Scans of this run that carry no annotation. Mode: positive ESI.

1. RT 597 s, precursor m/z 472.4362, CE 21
"81.0608","876"
"89.9852","868"
"102.1275","996"
"213.0113","999"
"235.7841","819"
"316.8016","775"
"332.2279","735"

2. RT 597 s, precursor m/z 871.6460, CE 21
"170.9680","93"
"176.7857","85"
"184.0733","999"
"188.9715","79"
"205.0545","90"
"209.2010","860"
"431.9170","110"
"788.3511","85"
"797.1310","95"

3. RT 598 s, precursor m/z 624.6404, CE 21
"88.1120","999"
"209.7633","73"
"221.0839","110"
"239.0956","130"
"270.9366","81"
"295.1036","159"
"351.7261","82"
"369.1216","83"
"513.2532","128"
"565.5640","262"
"624.6370","689"

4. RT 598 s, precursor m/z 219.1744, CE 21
"53.0621","22"
"148.0617","19"
"177.0908","45"
"189.1081","22"
"219.1743","999"

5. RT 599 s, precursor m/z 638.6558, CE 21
"77.9500","120"
"102.1278","999"
"150.1187","135"
"194.2490","111"
"353.6720","132"
"398.6653","146"
"485.9748","135"
"538.5362","190"
"566.5646","172"

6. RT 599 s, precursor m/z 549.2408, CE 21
"113.0481","200"
"203.0859","999"
"413.2674","278"
"530.9213","204"
"547.2697","245"

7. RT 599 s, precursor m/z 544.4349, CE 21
"64.9774","461"
"88.0391","476"
"98.9545","465"
"158.9641","924"
"224.8243","519"
"227.0824","999"
"303.9497","548"
"366.4095","612"
"413.4200","505"

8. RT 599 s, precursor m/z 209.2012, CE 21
"149.0234","50"
"167.0340","7"
"209.2012","999"

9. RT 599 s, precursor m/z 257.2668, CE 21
"144.1861","8"
"167.2039","7"
"195.0125","19"
"196.0059","12"
"257.2667","999"

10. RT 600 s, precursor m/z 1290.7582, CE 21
"139.4218","855"
"168.8144","806"
"171.2270","907"
"215.1910","999"
"254.6792","860"
"318.3271","880"

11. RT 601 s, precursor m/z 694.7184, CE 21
"102.1276","999"
"212.9228","157"
"300.6811","135"
"396.3181","153"
"454.8447","145"
"538.1795","153"
"567.6165","160"

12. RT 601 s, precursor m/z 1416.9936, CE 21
"162.9124","269"
"166.1757","278"
"196.8513","256"
"216.1013","239"
"322.9520","260"
"348.2659","245"
"401.1547","265"
"430.4943","293"
"547.4742","392"
"548.4720","457"
"573.4861","745"
"574.4910","716"
"575.5028","999"
"576.5078","508"
"602.5243","360"
"843.4158","372"
"1400.9558","307"

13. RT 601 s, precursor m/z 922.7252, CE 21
"137.0606","49"
"146.9819","69"
"176.0568","40"
"181.7904","41"
"184.0734","620"
"185.8652","46"
"196.0149","42"
"256.9497","49"
"281.7146","46"
"480.1737","43"
"515.8144","42"
"604.4798","44"
"739.6551","74"
"803.4138","51"
"863.6496","80"
"864.4405","43"
"922.7286","999"

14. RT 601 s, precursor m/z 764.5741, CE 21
"102.1277","999"
"764.5742","339"

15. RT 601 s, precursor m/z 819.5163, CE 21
"155.8496","572"
"156.1740","999"
"190.0084","548"
"327.7654","541"
"350.1734","544"
"400.8840","517"
"484.7411","605"
"630.1424","672"
"681.7089","732"

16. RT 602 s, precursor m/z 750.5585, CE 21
"88.1120","999"
"750.5582","544"

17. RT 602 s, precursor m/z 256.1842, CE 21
"88.0758","10"
"102.0913","7"
"125.1071","7"
"194.0092","52"
"256.1840","999"

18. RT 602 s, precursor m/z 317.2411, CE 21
"87.9915","103"
"102.1277","999"
"167.1025","95"
"171.0366","107"
"179.9201","95"
"231.9881","103"
"298.2385","99"

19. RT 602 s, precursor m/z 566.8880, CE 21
"66.0874","293"
"158.9642","963"
"187.1355","266"
"202.7853","294"
"281.2941","437"
"282.2791","822"
"282.2985","336"
"283.2830","818"
"299.3062","557"
"300.3094","897"
"309.3264","455"
"310.3103","824"
"310.3309","648"
"311.3138","615"
"327.3355","711"
"328.3400","999"
"338.6752","292"
"425.1906","322"
"430.9136","555"

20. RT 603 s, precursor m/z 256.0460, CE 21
"88.0756","75"
"125.1073","75"
"194.0093","662"
"256.0460","999"

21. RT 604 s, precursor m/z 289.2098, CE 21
"88.1121","999"
"97.0902","137"
"119.9355","124"
"127.9047","127"
"189.1768","146"

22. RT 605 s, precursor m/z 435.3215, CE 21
"54.0224","225"
"201.0496","242"
"268.7603","245"
"323.3708","282"
"358.8522","260"
"387.7242","271"
"435.3246","999"

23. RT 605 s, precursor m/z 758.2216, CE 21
"80.9173","32"
"111.8505","26"
"129.0552","26"
"149.0449","75"
"184.0734","314"
"193.1909","35"
"211.2686","27"
"221.0844","71"
"225.0431","55"
"239.0952","59"
"281.0511","214"
"299.0616","253"
"341.0184","51"
"355.0703","115"
"359.0287","123"
"368.9106","31"
"415.0369","140"
"429.0889","118"
"465.4623","32"
"503.1057","114"
"758.2216","999"

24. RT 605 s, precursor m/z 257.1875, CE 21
"68.0407","13"
"157.0154","12"
"184.9865","11"
"195.0127","47"
"257.1876","999"

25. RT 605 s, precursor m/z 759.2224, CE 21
"98.9145","34"
"132.0736","41"
"149.0450","71"
"184.0732","499"
"221.0846","85"
"225.0420","43"
"281.0508","56"
"282.0508","48"
"299.0624","149"
"300.0622","103"
"356.0713","79"
"359.0286","76"
"360.0295","51"
"391.8187","41"
"415.0375","74"
"416.0361","69"
"430.0880","69"
"503.1064","71"
"504.1085","104"
"577.8581","40"
"658.7452","35"
"759.2211","999"

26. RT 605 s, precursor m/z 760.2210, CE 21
"102.1275","20"
"167.0556","21"
"184.0733","999"
"185.0770","20"
"281.0504","21"
"299.0620","37"
"301.0588","30"
"355.0706","35"
"356.0693","20"
"357.0656","21"
"359.0269","26"
"417.0356","35"
"431.0873","27"
"497.6803","20"
"505.1065","50"
"760.2200","448"

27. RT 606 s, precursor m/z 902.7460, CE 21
"105.0636","38"
"179.0984","49"
"184.0733","753"
"185.0768","185"
"186.0788","51"
"200.0823","41"
"424.3193","40"
"496.7455","41"
"518.6332","45"
"536.7579","50"
"639.9371","44"
"717.6726","163"
"902.7510","999"

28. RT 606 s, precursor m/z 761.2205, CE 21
"184.0733","999"
"185.0764","39"
"761.2217","162"

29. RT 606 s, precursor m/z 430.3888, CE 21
"60.0808","128"
"64.9775","58"
"65.9298","40"
"91.8788","40"
"139.1685","41"
"158.9641","999"
"359.7818","41"
"430.3911","93"

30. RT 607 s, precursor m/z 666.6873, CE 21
"102.1277","999"
"103.1312","254"
"153.0032","264"
"171.0143","142"
"293.9173","110"
"348.8517","147"
"349.2687","145"
"385.2532","125"
"566.5683","179"
"574.2972","116"
"643.5870","194"

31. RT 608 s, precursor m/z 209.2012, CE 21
"149.0234","45"
"167.0338","8"
"209.2012","999"

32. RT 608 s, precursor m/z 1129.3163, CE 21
"149.0448","416"
"221.0844","681"
"222.0848","135"
"225.0430","412"
"239.0949","386"
"281.0511","345"
"285.0093","141"
"295.1025","164"
"299.0617","557"
"300.0624","165"
"341.0179","286"
"355.0699","999"
"356.0706","469"
"357.0674","404"
"359.0283","395"
"360.0286","170"
"415.0367","175"
"429.0888","492"
"430.0898","259"
"431.0863","239"
"1113.2905","145"
"1129.3168","148"

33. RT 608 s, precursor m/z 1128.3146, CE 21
"149.0449","85"
"167.0553","27"
"221.0844","190"
"225.0429","90"
"239.0949","98"
"281.0510","93"
"285.0096","41"
"295.1027","45"
"299.0617","172"
"341.0180","79"
"344.9757","21"
"355.0699","360"
"356.0710","13"
"359.0284","133"
"400.9836","22"
"415.0367","71"
"418.9952","18"
"429.0883","202"
"489.0552","12"
"503.1077","35"
"1111.2882","33"
"1128.3156","999"

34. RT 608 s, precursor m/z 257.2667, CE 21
"62.0543","9"
"195.0126","22"
"196.0055","18"
"242.9614","10"
"257.2668","999"

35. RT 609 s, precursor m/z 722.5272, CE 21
"79.8849","20"
"115.8485","17"
"146.1942","16"
"152.1799","17"
"177.1456","19"
"205.1181","17"
"230.9345","18"
"232.7873","17"
"262.1638","19"
"385.7054","20"
"495.2660","91"
"516.1235","19"
"551.3277","211"
"607.3906","314"
"663.4531","345"
"708.0446","21"
"722.5269","999"

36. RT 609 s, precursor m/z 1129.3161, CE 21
"128.0816","283"
"149.0450","580"
"157.0739","303"
"186.8795","247"
"221.0840","704"
"223.0821","408"
"239.0952","514"
"281.0490","291"
"283.0482","329"
"299.0604","458"
"301.0593","526"
"355.0698","584"
"356.0711","948"
"357.0677","999"
"358.0693","703"
"359.0278","344"
"361.0265","315"
"523.0201","260"
"601.2443","249"
"803.5005","304"

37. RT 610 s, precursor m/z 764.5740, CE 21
"102.1276","999"
"764.5740","382"

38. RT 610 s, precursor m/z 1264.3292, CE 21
"147.1906","856"
"151.0436","820"
"714.2074","977"
"1149.9567","999"

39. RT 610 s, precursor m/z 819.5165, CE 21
"110.9026","770"
"134.9545","654"
"156.1750","999"
"184.0732","910"
"205.2534","705"
"634.5839","738"

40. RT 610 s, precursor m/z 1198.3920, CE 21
"160.0712","950"
"164.0678","858"
"164.0777","927"
"210.2694","909"
"372.8185","908"
"541.9994","967"
"752.1852","945"
"829.4805","999"

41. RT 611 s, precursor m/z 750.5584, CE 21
"88.1120","999"
"750.5579","600"

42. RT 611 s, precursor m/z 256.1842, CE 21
"88.0757","7"
"125.1073","8"
"194.0094","51"
"256.1842","999"

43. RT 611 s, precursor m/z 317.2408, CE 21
"102.1276","999"
"106.0266","134"
"247.7850","120"

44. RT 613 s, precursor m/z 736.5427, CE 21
"102.1277","34"
"112.8399","27"
"217.0616","22"
"495.2641","44"
"551.3296","107"
"607.3932","110"
"607.4597","24"
"663.4542","100"
"736.5425","999"

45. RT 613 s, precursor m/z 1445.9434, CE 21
"216.2636","13"
"278.9407","83"
"296.9510","65"
"575.5028","160"
"717.4449","35"
"853.4327","104"
"871.4459","231"
"872.4468","25"
"880.3574","16"
"899.4760","31"
"1150.7065","14"
"1191.7076","22"
"1439.6447","15"
"1445.9414","999"

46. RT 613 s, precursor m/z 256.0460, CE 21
"125.1072","81"
"194.0093","588"
"256.0461","999"

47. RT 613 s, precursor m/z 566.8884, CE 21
"158.9645","379"
"162.0102","227"
"257.7173","234"
"282.2789","878"
"282.2976","453"
"283.2826","999"
"299.3062","564"
"300.3094","767"
"309.3254","343"
"310.3109","412"
"311.3135","568"
"327.3366","428"
"328.3407","532"
"430.9120","415"
"450.0250","235"
"519.3512","254"
"548.5576","295"

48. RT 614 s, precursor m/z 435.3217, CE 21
"56.0719","307"
"56.9231","307"
"103.1188","353"
"156.9969","310"
"301.6968","306"
"311.2271","270"
"354.2272","352"
"419.1196","324"
"435.3242","999"

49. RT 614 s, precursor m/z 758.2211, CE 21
"102.1278","30"
"105.1392","27"
"124.0223","24"
"149.0450","46"
"184.0732","299"
"205.9692","24"
"221.0842","60"
"225.0428","36"
"239.0949","60"
"261.0225","26"
"281.0510","141"
"299.0615","255"
"341.0183","85"
"355.0697","108"
"359.0284","117"
"415.0365","150"
"429.0876","121"
"503.1076","80"
"537.0641","26"
"758.2218","999"

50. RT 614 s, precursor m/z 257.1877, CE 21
"82.1060","13"
"88.0760","13"
"133.1241","15"
"147.9847","12"
"195.0128","41"
"196.0059","14"
"219.0143","11"
"257.1875","999"

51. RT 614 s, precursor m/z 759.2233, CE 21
"184.0733","531"
"221.0854","46"
"225.0436","55"
"281.0516","71"
"282.0515","54"
"299.0613","257"
"300.0623","111"
"341.0184","66"
"342.0182","51"
"350.1304","41"
"355.0695","86"
"356.0702","106"
"359.0285","111"
"415.0352","51"
"416.0358","61"
"429.0877","51"
"430.0888","74"
"492.2297","40"
"503.1055","62"
"504.1079","72"
"551.1031","47"
"759.2227","999"

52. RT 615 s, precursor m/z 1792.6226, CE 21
"205.6750","999"
"245.0913","833"
"263.3796","890"
"497.8235","922"

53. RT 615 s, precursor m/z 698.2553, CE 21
"78.9465","199"
"166.1584","188"
"196.0099","174"
"221.0847","258"
"239.0953","325"
"295.1031","300"
"299.0620","283"
"369.1233","422"
"653.3363","242"
"698.2530","999"

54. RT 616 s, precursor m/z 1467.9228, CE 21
"150.8251","14"
"156.1944","16"
"377.1083","16"
"381.0786","13"
"432.7924","14"
"599.2083","22"
"847.3882","27"
"875.4193","169"
"903.4515","32"
"1185.6666","18"
"1187.1030","16"
"1191.7268","20"
"1433.1895","14"
"1467.9247","999"

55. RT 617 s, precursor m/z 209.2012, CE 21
"149.0233","46"
"167.0340","7"
"209.2011","999"

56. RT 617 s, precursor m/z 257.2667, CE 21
"74.0344","7"
"89.0346","8"
"93.0283","8"
"121.8435","8"
"195.0127","33"
"196.0053","17"
"257.2669","999"

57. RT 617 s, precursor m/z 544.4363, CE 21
"62.9709","829"
"85.0173","825"
"120.0218","999"
"295.8380","843"
"456.0866","904"

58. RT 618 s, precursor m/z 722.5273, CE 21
"213.1488","18"
"495.2641","92"
"510.8831","18"
"546.8737","20"
"551.3287","208"
"552.3291","19"
"553.0988","16"
"567.9932","19"
"597.3790","17"
"607.3906","276"
"663.4534","305"
"664.4562","21"
"722.5266","999"

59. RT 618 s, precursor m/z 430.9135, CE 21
"60.0809","70"
"64.9775","111"
"132.8577","36"
"151.0302","33"
"158.9640","999"
"311.2959","36"
"430.9151","177"

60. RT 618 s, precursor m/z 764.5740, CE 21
"102.1276","999"
"764.5740","358"

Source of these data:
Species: Homo sapiens; human cytomegalovirus
MS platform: Thermo Orbitrap Exploris 240
Sample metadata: strain: primary human foreskin fibroblasts (HFF); material: cultured primary fibroblast cells; treatment: HCMV infection with vehicle (water); method: positive mode, reversed phase C18; time: 72 hours post infection; chromatography: Reversed phase; Phenomenex Kinetex C18 (100 x 2.1mm,2.6um)
Dataset: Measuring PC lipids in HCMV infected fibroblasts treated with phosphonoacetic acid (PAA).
